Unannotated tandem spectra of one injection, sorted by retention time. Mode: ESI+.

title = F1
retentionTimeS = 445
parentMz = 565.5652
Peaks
> 83.0562 | 1
> 155.0065 | 1
> 237.0977 | 2
> 256.2502 | 1
> 279.1507 | 1
> 281.2466 | 1
> 281.2831 | 19
> 282.2676 | 100
> 283.2700 | 22
> 284.2770 | 1
> 299.2940 | 24
> 300.2993 | 4
> 309.3147 | 17
> 310.2997 | 97
> 311.3028 | 24
> 312.3056 | 3
> 327.3267 | 24
> 328.3330 | 6
> 547.5571 | 1
> 563.3756 | 3
> 565.5621 | 6

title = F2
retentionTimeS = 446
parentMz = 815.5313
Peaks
> 81.0449 | 3
> 105.0452 | 6
> 117.0492 | 3
> 118.0596 | 4
> 123.0264 | 5
> 162.9357 | 6
> 184.0540 | 15
> 359.2429 | 4
> 498.3872 | 4
> 502.3267 | 4
> 535.2841 | 15
> 536.2869 | 9
> 561.4871 | 5
> 575.5012 | 8
> 599.5033 | 5
> 621.4796 | 3
> 639.4825 | 4
> 744.5674 | 4
> 760.4927 | 4
> 760.6123 | 8
> 761.6079 | 9
> 782.5721 | 3
> 812.4899 | 3
> 813.6198 | 3
> 815.5315 | 100

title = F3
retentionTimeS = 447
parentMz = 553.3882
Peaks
> 122.0706 | 7
> 263.1933 | 6
> 276.2521 | 9
> 282.2652 | 6
> 313.1697 | 59
> 314.1711 | 13
> 550.2830 | 5
> 550.6274 | 100
> 551.3513 | 96
> 551.6315 | 33
> 553.3906 | 17

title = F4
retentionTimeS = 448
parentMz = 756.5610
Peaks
> 95.0582 | 2
> 97.0736 | 2
> 123.0931 | 5
> 135.0934 | 3
> 144.0791 | 2
> 154.9887 | 2
> 161.1130 | 2
> 162.0930 | 3
> 184.0548 | 100
> 185.0573 | 6
> 236.1357 | 8
> 239.2215 | 5
> 263.2227 | 6
> 313.2642 | 3
> 326.2624 | 2
> 337.2646 | 4
> 350.2601 | 5
> 480.3651 | 9
> 498.3765 | 51
> 499.3798 | 9
> 575.5031 | 82
> 576.5056 | 21
> 599.5026 | 23
> 600.5046 | 8
> 601.5104 | 4
> 669.5035 | 8
> 670.5078 | 4
> 756.5600 | 10

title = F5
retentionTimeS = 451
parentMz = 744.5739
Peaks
> 95.0566 | 4
> 124.9137 | 7
> 137.1104 | 4
> 184.0575 | 7
> 265.2398 | 8
> 337.2636 | 9
> 461.2002 | 34
> 462.2063 | 9
> 480.3726 | 5
> 484.3596 | 24
> 485.3660 | 7
> 498.3765 | 9
> 561.4829 | 22
> 562.4902 | 6
> 599.5048 | 8
> 600.5067 | 20
> 601.5172 | 80
> 602.5203 | 49
> 603.5241 | 7
> 655.4932 | 5
> 657.5085 | 100
> 658.5101 | 52
> 659.5103 | 10
> 670.5353 | 15
> 671.5417 | 5
> 741.4451 | 81
> 742.4483 | 35
> 744.5797 | 52

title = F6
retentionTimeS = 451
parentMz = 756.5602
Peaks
> 95.0581 | 2
> 109.0759 | 4
> 123.0924 | 5
> 124.9768 | 2
> 137.1117 | 2
> 184.0545 | 100
> 185.0553 | 5
> 236.1337 | 16
> 239.2222 | 4
> 245.2155 | 2
> 263.2243 | 5
> 276.2553 | 3
> 313.2608 | 5
> 337.2609 | 8
> 350.2609 | 3
> 480.3656 | 13
> 481.3726 | 3
> 498.3740 | 62
> 499.3788 | 10
> 575.5013 | 87
> 576.5042 | 25
> 599.5024 | 15
> 600.5087 | 7
> 601.5165 | 6
> 602.5139 | 2
> 669.5102 | 8
> 670.5068 | 4
> 756.5643 | 9

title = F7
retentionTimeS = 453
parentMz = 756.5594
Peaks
> 85.0750 | 4
> 95.0587 | 6
> 109.0756 | 4
> 123.0923 | 4
> 137.1101 | 4
> 184.0540 | 100
> 185.0555 | 4
> 236.1340 | 12
> 239.2199 | 3
> 259.2265 | 3
> 263.2231 | 7
> 276.2561 | 12
> 277.2638 | 3
> 313.2651 | 5
> 337.2637 | 5
> 350.2632 | 4
> 480.3661 | 13
> 498.3763 | 57
> 499.3806 | 14
> 558.5274 | 4
> 575.5015 | 86
> 576.5054 | 25
> 599.5034 | 22
> 600.5045 | 9
> 601.5130 | 10
> 669.5066 | 10
> 682.5463 | 3
> 756.5670 | 9

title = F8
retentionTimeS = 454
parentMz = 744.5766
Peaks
> 119.0607 | 5
> 124.9130 | 6
> 142.9265 | 11
> 184.0540 | 7
> 263.2240 | 8
> 306.2689 | 8
> 461.1994 | 31
> 462.1934 | 8
> 463.2110 | 6
> 484.3593 | 29
> 498.3742 | 9
> 561.4858 | 14
> 562.4868 | 8
> 599.5084 | 10
> 600.5088 | 20
> 601.5179 | 94
> 602.5229 | 33
> 603.5279 | 9
> 657.5071 | 100
> 658.5090 | 41
> 659.5123 | 10
> 670.5369 | 14
> 671.5301 | 7
> 741.4457 | 61
> 741.6085 | 6
> 742.4479 | 33
> 742.5700 | 6
> 744.5761 | 50

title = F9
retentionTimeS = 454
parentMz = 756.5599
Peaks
> 95.0577 | 5
> 109.0786 | 3
> 123.0923 | 3
> 137.1104 | 4
> 149.1122 | 3
> 162.0929 | 3
> 184.0546 | 95
> 185.0569 | 7
> 236.1342 | 8
> 239.2229 | 3
> 263.2236 | 5
> 276.2563 | 5
> 313.2663 | 3
> 337.2621 | 7
> 350.2593 | 3
> 480.3634 | 9
> 481.3722 | 3
> 498.3766 | 52
> 499.3808 | 14
> 558.5192 | 2
> 575.5017 | 100
> 576.5046 | 23
> 599.5037 | 18
> 600.5086 | 7
> 601.5168 | 8
> 602.5203 | 3
> 669.5144 | 6
> 670.5066 | 4

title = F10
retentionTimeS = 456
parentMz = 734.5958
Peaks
> 109.0749 | 4
> 120.9406 | 9
> 163.9881 | 18
> 181.0637 | 2
> 184.0538 | 3
> 236.1360 | 17
> 237.1377 | 2
> 239.2220 | 2
> 305.2353 | 2
> 454.3481 | 3
> 455.3538 | 2
> 472.3605 | 35
> 473.3632 | 10
> 474.3773 | 14
> 480.3619 | 5
> 496.3603 | 2
> 498.3744 | 15
> 499.3843 | 4
> 575.5046 | 31
> 576.5068 | 9
> 597.4860 | 13
> 598.4917 | 4
> 644.5020 | 4
> 695.4644 | 6
> 696.4666 | 3
> 731.5648 | 5
> 732.5703 | 3
> 734.5957 | 100

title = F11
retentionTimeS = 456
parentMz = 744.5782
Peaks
> 109.0749 | 7
> 121.0767 | 5
> 124.9146 | 7
> 142.9255 | 8
> 184.0564 | 6
> 263.2228 | 9
> 265.2392 | 6
> 305.2338 | 7
> 415.2746 | 6
> 461.2005 | 45
> 462.1986 | 10
> 463.2141 | 7
> 484.3572 | 12
> 561.4872 | 9
> 599.5084 | 7
> 600.5081 | 13
> 601.5170 | 94
> 602.5199 | 34
> 603.5269 | 12
> 657.5084 | 100
> 658.5113 | 41
> 659.5093 | 11
> 670.5438 | 17
> 671.5438 | 12
> 741.4487 | 58
> 742.4481 | 32
> 742.5504 | 6
> 744.5749 | 59

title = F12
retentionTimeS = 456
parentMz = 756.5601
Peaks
> 86.0664 | 3
> 109.0752 | 4
> 119.0612 | 4
> 123.0901 | 3
> 144.0800 | 3
> 184.0545 | 100
> 185.0573 | 6
> 236.1353 | 13
> 239.2235 | 6
> 245.2086 | 4
> 263.2236 | 5
> 313.2605 | 3
> 337.2607 | 3
> 350.2578 | 3
> 480.3664 | 20
> 481.3738 | 4
> 498.3767 | 63
> 499.3794 | 17
> 575.5020 | 89
> 576.5050 | 23
> 599.5038 | 19
> 600.5029 | 9
> 601.5152 | 9
> 602.5146 | 5
> 669.5092 | 9
> 670.5134 | 4
> 682.5455 | 2
> 756.5706 | 12

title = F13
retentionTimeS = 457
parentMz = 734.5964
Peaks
> 120.9423 | 5
> 123.0925 | 2
> 163.9874 | 19
> 236.1342 | 13
> 239.2241 | 4
> 454.3513 | 2
> 455.3461 | 3
> 472.3597 | 26
> 473.3674 | 8
> 474.3769 | 12
> 480.3594 | 4
> 496.3598 | 4
> 498.3774 | 12
> 499.3795 | 7
> 575.5012 | 33
> 576.5084 | 9
> 577.5052 | 2
> 597.4874 | 15
> 598.4842 | 4
> 599.5063 | 2
> 637.4872 | 3
> 644.4969 | 5
> 645.4948 | 2
> 695.4644 | 7
> 696.4650 | 2
> 731.5662 | 5
> 732.5597 | 2
> 734.5957 | 100

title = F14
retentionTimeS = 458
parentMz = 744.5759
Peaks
> 124.9131 | 6
> 135.0953 | 5
> 142.9244 | 6
> 147.0946 | 4
> 184.0551 | 5
> 236.1357 | 5
> 263.2205 | 5
> 265.2397 | 3
> 306.2705 | 7
> 461.2002 | 45
> 462.2030 | 7
> 463.2131 | 6
> 484.3603 | 9
> 498.3757 | 5
> 561.4824 | 6
> 599.5089 | 3
> 600.5076 | 9
> 601.5179 | 69
> 602.5189 | 22
> 603.5260 | 5
> 657.5099 | 100
> 658.5128 | 48
> 659.5170 | 8
> 670.5406 | 18
> 671.5462 | 6
> 741.4467 | 55
> 742.4504 | 29
> 744.5799 | 54

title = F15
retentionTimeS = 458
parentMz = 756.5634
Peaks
> 95.0577 | 5
> 109.0785 | 3
> 121.0792 | 3
> 123.0914 | 3
> 144.0814 | 3
> 147.0942 | 2
> 184.0548 | 87
> 185.0542 | 8
> 236.1350 | 19
> 239.2215 | 7
> 263.2235 | 5
> 313.2626 | 4
> 337.2658 | 7
> 350.2617 | 5
> 480.3628 | 13
> 481.3726 | 2
> 498.3769 | 70
> 499.3814 | 13
> 575.5010 | 100
> 576.5081 | 25
> 599.5045 | 25
> 600.5112 | 8
> 601.5186 | 12
> 602.5249 | 5
> 669.5076 | 16
> 670.5098 | 7
> 671.5187 | 4
> 756.5664 | 14

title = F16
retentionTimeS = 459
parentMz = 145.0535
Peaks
> 62.8969 | 14
> 101.0912 | 5
> 121.9415 | 20
> 123.9410 | 8
> 128.0260 | 100
> 129.0282 | 10
> 131.9394 | 6
> 145.0536 | 38

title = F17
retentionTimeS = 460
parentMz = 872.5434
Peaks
> 146.9606 | 33
> 184.0570 | 8
> 461.1972 | 4
> 502.3359 | 4
> 599.5021 | 5
> 600.5004 | 4
> 621.4904 | 36
> 622.4920 | 18
> 623.4996 | 4
> 703.4335 | 5
> 717.4365 | 4
> 745.4799 | 48
> 746.4796 | 24
> 765.4548 | 6
> 804.5545 | 100
> 805.5571 | 60
> 806.5605 | 9
> 813.5211 | 10
> 814.5282 | 4
> 872.5431 | 4

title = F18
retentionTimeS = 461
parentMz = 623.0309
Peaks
> 125.9678 | 5
> 287.9373 | 5
> 289.9321 | 6
> 291.9260 | 4
> 311.9355 | 4
> 331.9435 | 8
> 351.9497 | 5
> 352.9357 | 4
> 353.9542 | 4
> 354.9311 | 5
> 393.9629 | 20
> 413.9699 | 9
> 415.9639 | 8
> 416.9508 | 4
> 455.9818 | 11
> 457.9746 | 4
> 475.9877 | 15
> 477.9844 | 27
> 478.9933 | 6
> 540.0029 | 100
> 541.0084 | 7
> 558.0176 | 26
> 623.0304 | 88

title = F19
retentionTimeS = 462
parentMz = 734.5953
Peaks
> 109.0738 | 2
> 120.9421 | 4
> 123.0920 | 2
> 144.0802 | 4
> 163.9881 | 13
> 236.1325 | 13
> 237.1336 | 2
> 239.2211 | 3
> 263.2205 | 2
> 454.3462 | 3
> 472.3599 | 27
> 473.3628 | 9
> 474.3769 | 10
> 475.3820 | 5
> 480.3650 | 3
> 481.3680 | 2
> 496.3528 | 2
> 498.3752 | 18
> 499.3797 | 7
> 575.5026 | 43
> 576.5071 | 13
> 577.5057 | 2
> 597.4846 | 9
> 644.4951 | 4
> 695.4652 | 6
> 731.5636 | 7
> 732.5673 | 3
> 734.5951 | 100

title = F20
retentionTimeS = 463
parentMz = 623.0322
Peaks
> 287.9346 | 6
> 289.9357 | 7
> 291.9279 | 4
> 329.9471 | 4
> 331.9501 | 7
> 333.9403 | 4
> 354.9325 | 4
> 393.9673 | 10
> 395.9598 | 5
> 413.9718 | 8
> 415.9660 | 12
> 416.9539 | 4
> 455.9829 | 21
> 475.9902 | 15
> 477.9859 | 30
> 478.9822 | 5
> 540.0023 | 85
> 541.0062 | 12
> 558.0149 | 28
> 559.0099 | 4
> 620.4465 | 4
> 621.4281 | 4
> 623.0306 | 100

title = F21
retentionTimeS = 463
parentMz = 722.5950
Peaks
> 95.0587 | 2
> 120.9416 | 5
> 123.0923 | 1
> 144.0798 | 3
> 162.0918 | 1
> 236.1343 | 16
> 237.1393 | 2
> 442.3478 | 5
> 443.3493 | 2
> 460.3590 | 42
> 461.3631 | 12
> 462.3604 | 2
> 480.3654 | 4
> 498.3761 | 15
> 499.3764 | 5
> 599.5034 | 3
> 600.5037 | 2
> 601.5186 | 9
> 602.5237 | 3
> 621.4843 | 6
> 622.4874 | 3
> 623.4998 | 13
> 624.5049 | 5
> 625.5061 | 2
> 719.4601 | 3
> 720.4647 | 2
> 720.5795 | 2
> 722.5948 | 100

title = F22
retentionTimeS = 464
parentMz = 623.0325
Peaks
> 99.0163 | 4
> 291.9279 | 4
> 331.9416 | 7
> 351.9523 | 8
> 353.9439 | 6
> 393.9616 | 16
> 395.9592 | 8
> 413.9677 | 13
> 415.9640 | 18
> 455.9820 | 18
> 457.9768 | 5
> 475.9883 | 14
> 477.9882 | 31
> 494.0025 | 4
> 540.0034 | 88
> 541.0056 | 11
> 558.0172 | 23
> 559.0212 | 4
> 621.4206 | 4
> 623.0302 | 100

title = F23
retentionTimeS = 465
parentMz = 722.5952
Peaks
> 95.0588 | 2
> 120.9414 | 6
> 144.0798 | 2
> 236.1352 | 18
> 237.1408 | 1
> 439.2167 | 2
> 442.3490 | 6
> 443.3552 | 2
> 460.3587 | 47
> 461.3628 | 14
> 462.3654 | 2
> 480.3655 | 6
> 498.3759 | 16
> 499.3801 | 5
> 500.3783 | 1
> 599.5016 | 4
> 600.5059 | 2
> 601.5195 | 11
> 602.5202 | 5
> 621.4860 | 5
> 622.4908 | 3
> 623.5007 | 15
> 624.5044 | 6
> 685.4368 | 1
> 719.4608 | 4
> 720.4677 | 3
> 720.5776 | 2
> 722.5940 | 100

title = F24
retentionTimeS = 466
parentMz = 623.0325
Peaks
> 269.9243 | 3
> 291.9336 | 3
> 331.9413 | 3
> 333.9413 | 7
> 351.9519 | 12
> 373.9618 | 6
> 393.9642 | 15
> 395.9574 | 3
> 413.9691 | 8
> 415.9704 | 11
> 455.9836 | 12
> 457.9702 | 6
> 475.9920 | 12
> 477.9843 | 25
> 540.0049 | 69
> 541.0099 | 4
> 558.0151 | 25
> 623.0309 | 100

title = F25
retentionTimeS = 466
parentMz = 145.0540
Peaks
> 62.8976 | 7
> 70.0349 | 5
> 121.9414 | 11
> 123.9410 | 4
> 128.0258 | 100
> 129.0234 | 17
> 133.9354 | 4
> 145.0535 | 15

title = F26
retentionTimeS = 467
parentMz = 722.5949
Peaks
> 95.0581 | 2
> 120.9424 | 6
> 144.0791 | 2
> 236.1343 | 15
> 439.2197 | 1
> 442.3479 | 7
> 443.3520 | 2
> 460.3587 | 43
> 461.3624 | 11
> 462.3648 | 2
> 480.3654 | 5
> 481.3695 | 1
> 498.3766 | 14
> 499.3766 | 5
> 500.3831 | 1
> 599.5009 | 4
> 600.5073 | 3
> 601.5179 | 12
> 602.5207 | 4
> 621.4828 | 5
> 622.4886 | 2
> 623.5005 | 16
> 624.5022 | 6
> 625.5042 | 2
> 719.4585 | 2
> 720.4641 | 2
> 720.5787 | 2
> 722.5944 | 100

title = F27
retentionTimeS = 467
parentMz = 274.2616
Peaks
> 88.0469 | 9
> 162.0723 | 5
> 230.1248 | 6
> 230.2330 | 8
> 254.2341 | 10
> 256.2490 | 12
> 272.1291 | 8
> 274.2631 | 100

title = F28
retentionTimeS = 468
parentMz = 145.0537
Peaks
> 62.8999 | 7
> 64.8909 | 6
> 103.9297 | 5
> 121.9426 | 18
> 128.0253 | 100
> 129.0247 | 7
> 130.0173 | 7
> 131.9387 | 11
> 145.0531 | 34

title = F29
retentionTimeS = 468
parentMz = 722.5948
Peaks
> 95.0594 | 2
> 120.9415 | 5
> 144.0801 | 3
> 236.1347 | 17
> 237.1377 | 2
> 265.2374 | 2
> 442.3485 | 6
> 443.3515 | 2
> 460.3590 | 44
> 461.3629 | 11
> 462.3626 | 2
> 480.3640 | 4
> 481.3649 | 3
> 498.3758 | 16
> 499.3780 | 4
> 500.3806 | 2
> 599.5021 | 5
> 600.5063 | 2
> 601.5194 | 12
> 602.5209 | 5
> 621.4841 | 5
> 622.4864 | 3
> 623.5002 | 18
> 624.5063 | 6
> 719.4627 | 3
> 720.4695 | 2
> 720.5822 | 2
> 722.5950 | 100

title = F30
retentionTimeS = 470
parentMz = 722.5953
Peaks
> 95.0570 | 2
> 120.9414 | 4
> 144.0803 | 3
> 236.1344 | 15
> 265.2377 | 1
> 439.2228 | 1
> 442.3462 | 7
> 460.3588 | 42
> 461.3632 | 11
> 462.3670 | 2
> 480.3639 | 5
> 481.3673 | 2
> 498.3745 | 16
> 499.3826 | 5
> 599.5004 | 4
> 600.5092 | 3
> 601.5178 | 13
> 602.5214 | 5
> 603.5278 | 1
> 621.4865 | 7
> 622.4886 | 3
> 623.5012 | 17
> 624.5037 | 5
> 625.5123 | 1
> 719.4595 | 3
> 720.4612 | 2
> 720.5771 | 2
> 722.5941 | 100

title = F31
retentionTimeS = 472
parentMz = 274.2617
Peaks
> 88.0470 | 9
> 106.0594 | 12
> 179.0704 | 5
> 191.0671 | 5
> 218.0945 | 9
> 230.1227 | 6
> 230.2327 | 6
> 231.1270 | 5
> 256.2495 | 18
> 272.1378 | 7
> 274.2609 | 100

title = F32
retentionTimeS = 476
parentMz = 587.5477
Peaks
> 86.0686 | 2
> 145.0560 | 2
> 153.0718 | 3
> 160.0114 | 3
> 177.0938 | 2
> 181.0649 | 2
> 192.9954 | 2
> 235.1147 | 2
> 247.2053 | 2
> 475.9851 | 2
> 585.3066 | 2
> 587.5472 | 100

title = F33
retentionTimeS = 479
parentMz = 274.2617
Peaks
> 53.8918 | 5
> 70.0349 | 7
> 88.0481 | 9
> 105.0444 | 13
> 117.0449 | 10
> 184.9587 | 6
> 205.0825 | 6
> 230.1242 | 6
> 230.2333 | 10
> 254.2338 | 13
> 256.2512 | 16
> 272.1295 | 8
> 274.2608 | 100

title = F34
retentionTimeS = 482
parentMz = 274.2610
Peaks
> 106.0600 | 17
> 129.0460 | 9
> 191.0712 | 7
> 204.0753 | 7
> 205.0898 | 5
> 218.0932 | 5
> 229.1354 | 5
> 230.1283 | 9
> 254.2327 | 8
> 256.2502 | 17
> 257.2552 | 5
> 272.1288 | 6
> 274.2618 | 100

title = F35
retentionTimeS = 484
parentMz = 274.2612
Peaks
> 88.0465 | 10
> 91.0261 | 4
> 106.0619 | 12
> 117.0456 | 4
> 184.9594 | 4
> 205.0844 | 4
> 254.2369 | 10
> 256.2453 | 4
> 274.2603 | 100

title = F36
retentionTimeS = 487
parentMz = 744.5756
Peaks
> 113.0359 | 3
> 124.9138 | 3
> 142.9246 | 5
> 377.2558 | 2
> 393.2921 | 3
> 406.3230 | 2
> 415.2764 | 4
> 461.1998 | 23
> 462.2081 | 5
> 463.2105 | 9
> 484.3642 | 2
> 561.4900 | 2
> 599.5001 | 2
> 600.5013 | 4
> 601.5182 | 9
> 602.5206 | 4
> 641.5102 | 3
> 657.5058 | 100
> 658.5099 | 51
> 659.5140 | 10
> 670.5387 | 20
> 671.5306 | 4
> 672.5396 | 2
> 709.3627 | 2
> 741.4479 | 19
> 742.4431 | 13
> 742.5687 | 2
> 744.5764 | 55

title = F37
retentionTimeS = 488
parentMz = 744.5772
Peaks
> 124.9143 | 5
> 142.9264 | 4
> 305.2247 | 2
> 377.2654 | 2
> 393.2947 | 3
> 415.2770 | 5
> 461.2010 | 23
> 462.2051 | 5
> 463.2126 | 9
> 464.2222 | 3
> 600.5015 | 3
> 601.5187 | 8
> 602.5208 | 2
> 641.5169 | 2
> 657.4029 | 2
> 657.5067 | 100
> 658.5093 | 39
> 659.5173 | 10
> 660.5156 | 2
> 670.5427 | 15
> 671.5396 | 6
> 672.5376 | 2
> 685.5128 | 3
> 685.5580 | 2
> 709.3792 | 2
> 741.4473 | 25
> 742.4529 | 19
> 744.5778 | 55

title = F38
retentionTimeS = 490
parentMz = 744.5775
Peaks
> 124.9139 | 4
> 142.9262 | 3
> 305.2362 | 3
> 377.2586 | 3
> 379.2780 | 2
> 393.2971 | 3
> 415.2777 | 5
> 461.1985 | 21
> 462.2082 | 8
> 463.2180 | 9
> 464.2227 | 2
> 484.3604 | 3
> 513.5728 | 2
> 600.5051 | 3
> 601.5214 | 7
> 602.5258 | 3
> 642.5121 | 2
> 657.5080 | 100
> 658.5106 | 47
> 659.5095 | 9
> 670.5372 | 14
> 671.5440 | 8
> 672.5414 | 2
> 685.5084 | 3
> 709.3834 | 5
> 741.4478 | 22
> 742.4501 | 13
> 744.5778 | 54

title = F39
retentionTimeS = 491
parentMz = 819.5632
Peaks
> 124.0190 | 4
> 134.0006 | 3
> 162.9405 | 3
> 184.0551 | 29
> 184.8739 | 4
> 337.2636 | 3
> 535.2812 | 13
> 537.3000 | 2
> 539.3160 | 5
> 601.5161 | 3
> 643.5284 | 6
> 644.5370 | 2
> 671.5220 | 4
> 758.5863 | 3
> 760.4818 | 7
> 760.6141 | 11
> 761.4835 | 3
> 761.6152 | 4
> 762.6292 | 2
> 815.7410 | 2
> 816.5920 | 4
> 817.5818 | 4
> 817.6538 | 3
> 819.5619 | 100

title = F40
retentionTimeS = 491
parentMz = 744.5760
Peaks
> 113.0338 | 2
> 124.9146 | 4
> 142.9258 | 5
> 355.2783 | 2
> 377.2630 | 3
> 393.2883 | 3
> 406.3252 | 3
> 415.2756 | 7
> 461.2030 | 24
> 462.2085 | 5
> 463.2182 | 9
> 464.2229 | 2
> 484.3524 | 2
> 599.5154 | 2
> 600.4991 | 2
> 601.5212 | 6
> 602.5130 | 3
> 641.5138 | 5
> 657.5074 | 100
> 658.5085 | 53
> 659.5164 | 12
> 670.5419 | 17
> 671.5427 | 8
> 672.5502 | 3
> 685.5063 | 3
> 741.4476 | 22
> 742.4499 | 13
> 744.5767 | 55

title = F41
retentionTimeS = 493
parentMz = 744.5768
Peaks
> 124.9128 | 5
> 142.9239 | 5
> 355.2788 | 2
> 377.2642 | 4
> 415.2778 | 5
> 416.2788 | 2
> 461.1989 | 23
> 462.2017 | 7
> 463.2157 | 7
> 464.2115 | 2
> 464.3281 | 2
> 484.3651 | 2
> 600.5074 | 2
> 601.5196 | 5
> 602.5270 | 2
> 641.5181 | 2
> 642.5191 | 2
> 656.4885 | 2
> 657.5093 | 100
> 658.5129 | 36
> 659.5126 | 9
> 660.5151 | 2
> 670.5388 | 17
> 671.5400 | 8
> 700.5767 | 2
> 741.4504 | 21
> 742.4494 | 13
> 744.5771 | 62

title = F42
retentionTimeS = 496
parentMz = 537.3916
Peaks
> 97.0371 | 4
> 175.0153 | 5
> 184.9635 | 7
> 256.2510 | 10
> 267.1048 | 5
> 282.2655 | 28
> 283.2588 | 5
> 284.2805 | 6
> 311.2801 | 11
> 336.7945 | 4
> 346.9673 | 3
> 499.2826 | 3
> 535.3342 | 4
> 537.3934 | 100

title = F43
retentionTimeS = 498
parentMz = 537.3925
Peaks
> 137.0344 | 3
> 176.0465 | 5
> 184.9633 | 7
> 192.9908 | 3
> 237.0957 | 4
> 256.2516 | 7
> 282.2672 | 20
> 283.2530 | 6
> 284.2845 | 5
> 311.2871 | 7
> 341.1933 | 4
> 349.1601 | 3
> 421.2229 | 3
> 465.2500 | 3
> 535.2021 | 4
> 535.2873 | 3
> 535.3246 | 3
> 537.3910 | 100

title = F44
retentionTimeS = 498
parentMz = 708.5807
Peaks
> 84.0519 | 3
> 130.0634 | 10
> 222.1157 | 9
> 236.1322 | 12
> 439.1897 | 3
> 446.3405 | 31
> 447.3509 | 3
> 456.3641 | 5
> 457.3689 | 3
> 470.3504 | 5
> 474.3769 | 21
> 475.3802 | 5
> 484.3662 | 10
> 495.2608 | 14
> 496.2592 | 4
> 551.3278 | 11
> 552.3264 | 7
> 607.3939 | 7
> 608.4001 | 8
> 639.4970 | 66
> 640.4975 | 25
> 641.5137 | 7
> 662.5750 | 3
> 663.4577 | 8
> 663.5712 | 3
> 664.4597 | 6
> 705.5247 | 4
> 708.5792 | 100

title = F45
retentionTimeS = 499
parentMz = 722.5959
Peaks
> 120.9423 | 2
> 144.0790 | 2
> 236.1345 | 15
> 237.1382 | 1
> 442.3488 | 5
> 443.3540 | 2
> 460.3593 | 38
> 461.3627 | 11
> 462.3643 | 2
> 480.3650 | 5
> 481.3640 | 2
> 498.3777 | 16
> 499.3793 | 5
> 500.3811 | 1
> 599.5013 | 1
> 600.4994 | 1
> 601.5192 | 6
> 602.5251 | 2
> 621.4839 | 4
> 622.4845 | 1
> 623.5007 | 9
> 624.5063 | 3
> 625.5181 | 1
> 639.4933 | 2
> 685.4405 | 2
> 719.4644 | 3
> 720.4652 | 1
> 722.5957 | 100

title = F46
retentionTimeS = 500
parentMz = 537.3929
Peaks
> 102.0613 | 1
> 176.0480 | 2
> 184.9617 | 2
> 191.0116 | 1
> 256.2480 | 3
> 264.2502 | 1
> 282.2667 | 9
> 283.2469 | 2
> 284.2857 | 1
> 299.2951 | 1
> 311.2826 | 4
> 344.1479 | 1
> 497.2818 | 1
> 499.2724 | 1
> 535.3030 | 2
> 537.3925 | 100

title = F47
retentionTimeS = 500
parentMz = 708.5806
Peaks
> 84.0511 | 4
> 130.0636 | 17
> 186.0949 | 5
> 222.1179 | 12
> 236.1343 | 9
> 237.1421 | 3
> 428.3313 | 5
> 446.3444 | 29
> 447.3430 | 7
> 456.3643 | 4
> 470.3492 | 8
> 474.3741 | 23
> 475.3742 | 6
> 484.3605 | 7
> 486.3729 | 3
> 495.2643 | 16
> 496.2629 | 4
> 551.3230 | 26
> 552.3306 | 8
> 607.3882 | 14
> 608.3934 | 8
> 639.4957 | 61
> 640.4995 | 36
> 641.5049 | 9
> 663.4593 | 10
> 664.4603 | 8
> 705.5029 | 4
> 708.5790 | 100

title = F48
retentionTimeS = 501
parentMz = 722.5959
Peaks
> 120.9420 | 3
> 144.0799 | 2
> 236.1345 | 14
> 237.1397 | 1
> 442.3493 | 7
> 443.3498 | 2
> 460.3596 | 40
> 461.3632 | 13
> 462.3688 | 3
> 480.3630 | 4
> 481.3690 | 1
> 498.3764 | 14
> 499.3825 | 4
> 500.3803 | 1
> 599.5079 | 2
> 600.5058 | 1
> 601.5163 | 6
> 602.5203 | 2
> 621.4896 | 3
> 622.4877 | 2
> 623.5045 | 8
> 624.5069 | 3
> 685.4357 | 3
> 686.4468 | 1
> 719.4540 | 1
> 720.4592 | 1
> 720.5742 | 1
> 722.5950 | 100

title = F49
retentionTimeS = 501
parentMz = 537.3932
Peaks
> 158.9456 | 3
> 175.0150 | 5
> 176.0496 | 4
> 181.0650 | 3
> 184.9590 | 4
> 218.0614 | 3
> 256.2526 | 6
> 269.9394 | 4
> 281.2810 | 4
> 282.2663 | 9
> 283.2637 | 5
> 284.2814 | 8
> 299.2938 | 8
> 300.3072 | 3
> 309.8129 | 3
> 311.2819 | 6
> 325.1718 | 3
> 381.7884 | 5
> 426.7856 | 4
> 499.2735 | 5
> 535.2812 | 4
> 535.3195 | 3
> 535.3963 | 3
> 537.3919 | 100

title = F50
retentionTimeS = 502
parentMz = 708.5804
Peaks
> 130.0631 | 15
> 144.0788 | 4
> 184.9632 | 3
> 222.1187 | 11
> 226.9351 | 3
> 236.1329 | 8
> 437.1991 | 4
> 439.2033 | 4
> 446.3465 | 29
> 447.3429 | 7
> 470.3454 | 10
> 472.3560 | 3
> 474.3799 | 16
> 475.3825 | 4
> 484.3613 | 9
> 485.3653 | 5
> 495.2646 | 16
> 496.2671 | 6
> 551.3310 | 17
> 552.3340 | 9
> 553.3290 | 3
> 607.3925 | 21
> 608.3995 | 9
> 639.4963 | 6
> 662.5635 | 3
> 663.4520 | 21
> 664.4598 | 7
> 708.5788 | 100

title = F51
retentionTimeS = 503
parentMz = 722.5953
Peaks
> 95.0569 | 1
> 120.9424 | 3
> 144.0798 | 1
> 162.0917 | 1
> 236.1351 | 17
> 237.1387 | 2
> 442.3489 | 6
> 443.3518 | 2
> 460.3604 | 43
> 461.3627 | 11
> 462.3682 | 1
> 480.3685 | 4
> 481.3658 | 2
> 498.3768 | 17
> 499.3779 | 4
> 599.5054 | 2
> 600.5087 | 1
> 601.5195 | 6
> 602.5244 | 2
> 621.4821 | 3
> 622.4871 | 2
> 623.4996 | 7
> 624.5002 | 2
> 625.5010 | 1
> 685.4399 | 5
> 686.4428 | 2
> 719.4567 | 2
> 722.5957 | 100

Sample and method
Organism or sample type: Fistulina hepatica
Instrument: impact HD
Sample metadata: extract: methanol; material: mushroom fruiting body tissue; setting: wild collected, mushroom festival, rural
Project: Mount Pisgah Mushrooms 2019 Samples
MassIVE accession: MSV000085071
